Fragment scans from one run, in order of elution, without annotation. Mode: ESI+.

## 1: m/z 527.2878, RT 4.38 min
480.280:100
148.003:44
126.021:44
462.267:40
502.263:33
520.266:27
337.251:25
355.260:24
463.266:20
503.257:20

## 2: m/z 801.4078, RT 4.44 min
480.273:100
462.267:33
481.279:18
498.283:18
463.275:18
478.278:17
499.291:15
337.252:14
799.358:14
482.283:12

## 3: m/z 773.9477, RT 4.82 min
480.279:100
462.265:90
516.300:84
498.289:72
463.271:57
481.275:34
499.293:23
337.253:20
217.128:18
517.296:18

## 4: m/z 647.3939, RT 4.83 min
554.245:100
555.250:47
462.270:34
337.255:31
572.258:15
554.308:14
127.023:13
463.266:13
244.088:13
208.059:12

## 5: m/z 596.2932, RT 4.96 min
596.293:100
578.274:29
594.272:24
104.106:14
141.142:14
176.922:13
415.247:12
157.131:12
165.078:12
289.138:12

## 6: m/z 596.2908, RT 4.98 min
596.291:100
594.277:43
576.260:17
554.249:15
151.037:12
298.138:12
428.064:12
183.118:11
175.045:11
449.216:11

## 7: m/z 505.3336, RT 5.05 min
505.333:100
225.162:20
267.198:15
96.868:14
249.032:14
195.112:14
120.080:13
481.136:13
141.104:13
269.168:13

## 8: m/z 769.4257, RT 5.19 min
464.281:100
522.290:40
482.292:27
483.300:22
523.291:17
465.290:15
229.147:14
466.277:14
134.821:14
522.150:13

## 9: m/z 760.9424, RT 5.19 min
464.283:100
522.284:51
482.290:33
523.290:26
504.276:24
465.277:24
486.262:21
462.274:20
583.258:19
483.293:17

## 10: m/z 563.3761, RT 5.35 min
563.375:100
561.285:16
419.235:16
182.127:14
100.024:14
283.110:13
543.319:13
474.284:12
554.239:12
148.006:12

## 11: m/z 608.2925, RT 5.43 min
608.294:100
590.279:26
129.104:18
164.089:17
356.207:17
205.156:16
99.054:16
314.168:16
235.122:15
312.106:15

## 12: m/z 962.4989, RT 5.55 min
529.127:100
921.995:92
157.049:90
647.217:88
444.401:85
828.307:82
395.340:79
782.464:79
783.894:77
129.058:76

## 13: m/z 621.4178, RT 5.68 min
621.414:100
225.102:14
277.161:13
351.242:13
119.083:12
311.190:12
578.287:12
507.322:12
618.871:11
267.111:11

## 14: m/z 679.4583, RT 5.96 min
679.455:100
261.226:19
227.120:16
141.106:15
452.277:15
129.101:14
244.166:14
167.033:14
213.087:14
482.515:13

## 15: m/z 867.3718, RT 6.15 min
453.166:100
454.170:24
455.167:17

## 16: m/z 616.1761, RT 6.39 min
616.180:100
516.302:40
104.106:23
458.236:18
557.159:17
614.172:17
160.035:14
359.249:14
475.086:14
337.159:14

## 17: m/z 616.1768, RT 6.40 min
616.177:100
557.168:34
457.229:25
121.105:16
443.350:15
544.251:15
299.041:14
308.133:14
361.713:14
386.083:14

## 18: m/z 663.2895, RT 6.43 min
337.274:100
338.275:35
155.011:28
229.046:19
173.025:17
121.103:14
516.199:14
309.009:14
146.027:12
183.153:12

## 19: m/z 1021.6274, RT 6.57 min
520.341:100
542.322:29
521.344:28
544.334:10
184.072:10
543.326:8
104.107:7
545.341:5
522.345:4

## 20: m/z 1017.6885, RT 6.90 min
518.321:100
522.357:81
496.339:67
184.072:63
544.336:46
104.104:30
497.347:27
1017.698:26
519.328:24
481.304:21

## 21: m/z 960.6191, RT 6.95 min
522.356:100
480.309:56
523.358:27
481.312:19
339.290:18
184.072:9
340.295:8
462.298:7
524.360:5
482.313:5

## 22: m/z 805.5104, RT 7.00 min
544.334:100
104.108:26
485.261:23
507.294:20
545.339:20
522.358:18
448.201:13
508.270:13
803.004:12
541.311:11

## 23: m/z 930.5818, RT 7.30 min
341.305:100
482.325:52
342.306:28
483.326:17
339.288:7
343.321:6
484.329:5
244.735:5
485.340:4
272.052:4

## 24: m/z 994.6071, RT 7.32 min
546.352:100
548.292:68
547.352:26
549.301:12
487.282:10
548.370:10
549.385:8
526.312:7
550.299:6
544.340:5

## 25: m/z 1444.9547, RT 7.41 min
482.323:100
963.640:47
483.326:26
964.645:26
482.386:10
464.310:7
965.653:6
504.315:6
484.322:5
341.307:4

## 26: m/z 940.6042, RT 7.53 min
524.373:100
525.374:34
546.349:22
184.071:14
104.106:12
547.355:11
506.360:7
487.276:7
524.290:6
482.309:5

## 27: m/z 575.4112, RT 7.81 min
575.411:100
104.103:26
184.072:15
411.284:14
110.076:14
182.075:14
573.364:14
242.300:12
500.317:12
351.240:11

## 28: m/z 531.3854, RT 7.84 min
531.386:100
341.299:18
242.281:17
364.752:13
113.002:12
273.181:10
437.028:10
104.111:10
253.159:9
328.153:9

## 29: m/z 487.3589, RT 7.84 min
487.363:100
220.020:16
427.350:13
124.879:12
427.218:12
244.129:12
286.236:12
303.146:12
123.110:11
407.267:11

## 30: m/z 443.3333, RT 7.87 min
443.333:100
118.068:17
199.078:15
438.247:15
168.981:15
169.021:15
183.041:14
182.081:14
149.133:13
89.062:12

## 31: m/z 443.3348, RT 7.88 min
443.333:100
315.282:10
317.704:9
105.068:8
98.985:8
112.998:8
80.973:8
260.107:7
136.073:7
351.384:6

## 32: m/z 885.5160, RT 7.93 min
483.242:100
425.264:31
485.257:16
627.528:14
313.266:13
344.930:10
484.254:10
486.268:10
222.133:9
288.240:8

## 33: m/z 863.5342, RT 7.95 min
461.262:100
483.243:46
462.266:40
484.250:15
417.231:10
441.235:10
425.266:9
183.051:9
426.275:9
99.117:7

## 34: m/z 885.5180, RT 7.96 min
483.245:100
484.246:28
627.543:28
425.267:25
203.182:18
426.267:17
628.525:15
222.972:13
381.123:10
448.251:10

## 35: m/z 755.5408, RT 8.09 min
401.266:100
184.073:61
402.267:36
377.266:33
403.266:13
378.261:12
496.345:8
386.247:7
398.254:5
380.755:5

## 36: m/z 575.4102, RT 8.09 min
575.416:100
386.255:26
209.127:19
489.293:18
177.124:18
548.819:16
147.069:15
251.170:14
570.640:14
283.047:13

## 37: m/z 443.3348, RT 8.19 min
443.335:100
136.076:16
165.056:16
409.355:14
54.978:13
142.034:13
182.079:13
399.241:12
264.146:12
98.989:11

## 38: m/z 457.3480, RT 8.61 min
457.349:100
120.081:17
337.194:15
85.026:15
191.038:15
427.259:15
142.923:14
177.116:14
104.991:13
372.161:13

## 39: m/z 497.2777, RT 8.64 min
497.275:100
184.074:35
140.068:18
104.105:18
106.071:18
442.220:18
286.242:15
324.400:15
441.213:15
385.145:14

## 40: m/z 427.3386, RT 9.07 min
427.340:100
425.282:17
139.074:12
302.212:10
112.998:10
183.032:10
347.249:10
425.384:9
120.086:9
213.032:8

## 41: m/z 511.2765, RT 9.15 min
511.277:100
170.980:83
465.240:33
120.079:18
87.047:17
142.954:17
466.247:16
366.976:16
398.295:16
124.940:15

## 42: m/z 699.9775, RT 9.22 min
184.073:100
699.971:12
183.783:7
186.126:7
197.122:7
560.504:7
685.550:7
389.249:7
293.223:7
403.225:6

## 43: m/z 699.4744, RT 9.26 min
184.073:100
699.478:25
101.057:11
184.890:11
186.119:11
62.952:9
117.090:9
284.815:9
198.856:9
185.080:8

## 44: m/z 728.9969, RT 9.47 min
685.435:100
686.438:70
687.436:52
728.993:42
184.074:38
233.172:24
543.879:15
216.150:15
418.288:14
726.025:14

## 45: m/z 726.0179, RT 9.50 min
685.434:100
686.436:49
175.132:15
184.070:15
687.444:13
233.173:8
703.449:8
86.100:8
117.096:8
215.146:8

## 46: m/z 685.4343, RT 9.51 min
685.435:100
282.271:6
422.000:6
643.284:5
365.196:5
496.261:5
629.205:5
150.105:5
609.383:5
451.174:4

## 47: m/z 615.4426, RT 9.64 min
615.443:100
333.155:15
119.085:13
363.015:12
478.367:11
445.777:11
447.332:11
582.338:11
428.884:10
613.392:10

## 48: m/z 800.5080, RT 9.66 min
148.003:100
502.256:83
538.286:62
520.270:61
521.271:40
800.502:38
503.258:38
184.073:33
484.249:30
675.482:28

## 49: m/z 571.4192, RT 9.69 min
571.413:100
569.386:20
311.292:12
144.081:11
369.207:11
155.013:11
209.084:11
569.418:11
417.118:10
512.323:10

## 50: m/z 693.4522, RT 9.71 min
693.454:100
505.349:21
437.207:13
691.443:11
339.129:10
551.346:9
492.244:8
690.441:8
143.068:8
240.083:8

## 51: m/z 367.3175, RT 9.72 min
324.326:100
184.171:39
183.185:28
285.150:24
324.261:22
85.101:22
321.161:22
355.322:22
149.130:21
264.269:21

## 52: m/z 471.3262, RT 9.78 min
471.331:100
146.915:21
121.011:19
341.299:15
431.307:14
469.383:14
356.191:12
245.145:12
134.976:12
468.315:12

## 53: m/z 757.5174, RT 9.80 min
184.073:100
757.515:46
186.123:25
215.145:16
206.139:15
175.134:15
233.172:14
487.316:11
274.181:10
132.104:10

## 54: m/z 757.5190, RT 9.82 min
184.072:100
757.516:26
215.143:17
175.129:16
117.089:13
233.173:12
186.124:11
56.930:10
101.096:10
282.191:10

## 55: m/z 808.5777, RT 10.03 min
184.073:100
685.424:19
86.100:13
150.125:13
185.071:12
578.952:12
625.511:12
103.036:12
146.979:11
746.477:11

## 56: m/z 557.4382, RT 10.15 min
557.436:100
281.133:18
182.892:15
180.147:14
288.068:13
184.080:12
339.147:12
181.947:12
194.022:12
388.332:12

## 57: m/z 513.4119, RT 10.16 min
513.412:100
318.800:27
408.787:19
256.266:17
427.798:13
336.803:12
168.896:11
272.810:11
302.821:11
361.790:11

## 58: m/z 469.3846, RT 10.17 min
469.387:100
342.310:15
98.981:12
167.141:12
379.801:12
377.264:12
81.066:12
260.990:11
198.960:11
284.808:11

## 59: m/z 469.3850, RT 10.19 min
469.384:100
56.946:15
279.147:15
183.062:14
109.102:13
213.058:13
283.327:13
467.547:13
221.985:13
425.322:13

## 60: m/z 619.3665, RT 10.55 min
619.364:100
617.396:27
617.455:25
573.360:19
615.589:19
125.132:18
177.068:16
113.059:16
111.083:15
284.813:15

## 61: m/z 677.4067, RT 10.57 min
677.414:100
675.430:30
142.939:22
254.825:20
145.088:19
108.093:16
117.094:15
371.743:15
405.751:15
594.169:14

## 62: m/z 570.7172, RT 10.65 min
164.919:100
570.711:27
166.915:23
568.554:20
525.435:18
202.896:17
370.166:17
309.314:17
148.153:16
316.890:16

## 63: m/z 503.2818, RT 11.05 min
503.278:100
461.279:13
501.438:12
458.291:12
399.218:12
388.990:11
501.324:11
499.379:11
173.986:11
336.975:11

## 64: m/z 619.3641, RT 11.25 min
619.364:100
292.916:16
617.501:16
540.233:15
232.093:14
281.006:14
176.072:14
208.889:14
239.744:14
481.248:14

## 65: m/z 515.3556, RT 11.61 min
515.353:100
143.026:18
176.065:18
283.268:17
164.984:15
162.046:15
343.219:15
102.090:15
160.056:15
158.965:14

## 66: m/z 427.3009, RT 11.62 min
427.301:100
226.955:18
90.974:17
90.991:15
425.365:12
203.074:12
361.073:11
312.208:11
190.900:10
158.966:9

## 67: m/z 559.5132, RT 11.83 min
559.513:100
516.302:30
515.315:23
162.998:21
140.048:19
252.877:17
318.303:17
185.114:17
285.980:16
425.075:16

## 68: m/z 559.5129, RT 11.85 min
559.513:100
515.303:26
500.365:20
183.061:15
287.164:14
516.314:14
515.363:13
503.282:13
537.367:13
218.914:12

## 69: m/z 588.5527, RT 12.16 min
226.955:100
216.921:74
588.552:64
312.043:48
352.897:42
254.987:36
457.279:36
334.063:34
574.340:34
200.953:34

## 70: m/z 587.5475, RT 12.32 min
587.550:100
184.887:23
537.341:15
561.857:15
90.979:15
140.979:15
553.847:15
213.008:13
226.948:13
251.130:13

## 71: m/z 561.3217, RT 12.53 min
561.320:100
559.513:68
559.378:32
90.975:24
515.317:16
438.995:15
184.895:14
309.334:13
107.967:13
298.051:13

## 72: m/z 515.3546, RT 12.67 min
515.356:100
469.315:14
203.146:10
467.392:9
311.124:9
336.797:9
257.263:9
176.064:8
120.001:8
283.256:8

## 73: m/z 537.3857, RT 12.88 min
264.265:100
282.273:58
537.388:40
363.787:21
283.278:21
176.062:20
281.287:20
265.264:17
252.261:16
140.968:16

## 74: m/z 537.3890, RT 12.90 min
537.387:100
264.266:80
252.264:26
176.073:23
535.316:22
282.279:21
162.052:20
284.294:19
129.980:19
349.208:18

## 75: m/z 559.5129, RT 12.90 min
559.511:100
216.921:32
226.950:31
557.350:30
557.480:25
263.047:18
422.960:17
356.932:17
197.084:16
334.903:16

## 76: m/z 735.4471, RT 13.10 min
735.450:100
162.907:19
538.396:18
537.492:15
653.732:13
300.287:13
464.341:12
726.176:10
510.335:9
733.474:9

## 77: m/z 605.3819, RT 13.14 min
537.394:100
538.395:44
603.414:26
539.395:22
322.195:15
540.390:14
124.087:14
325.185:14
538.336:13
331.015:13

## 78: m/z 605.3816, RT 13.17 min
537.392:100
603.410:63
538.396:44
538.507:20
412.346:19
371.204:17
539.404:17
332.821:17
254.921:16
370.967:16

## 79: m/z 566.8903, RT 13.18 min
226.951:100
90.976:32
158.964:27
227.950:16
565.381:12
130.161:12
236.998:11
239.240:11
261.886:11
307.045:11

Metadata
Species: Mus musculus
Acquired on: maXis
Genotype: germ free
Extract: ethanol-water (9:1)
Health: healthy
Sex: female
Method: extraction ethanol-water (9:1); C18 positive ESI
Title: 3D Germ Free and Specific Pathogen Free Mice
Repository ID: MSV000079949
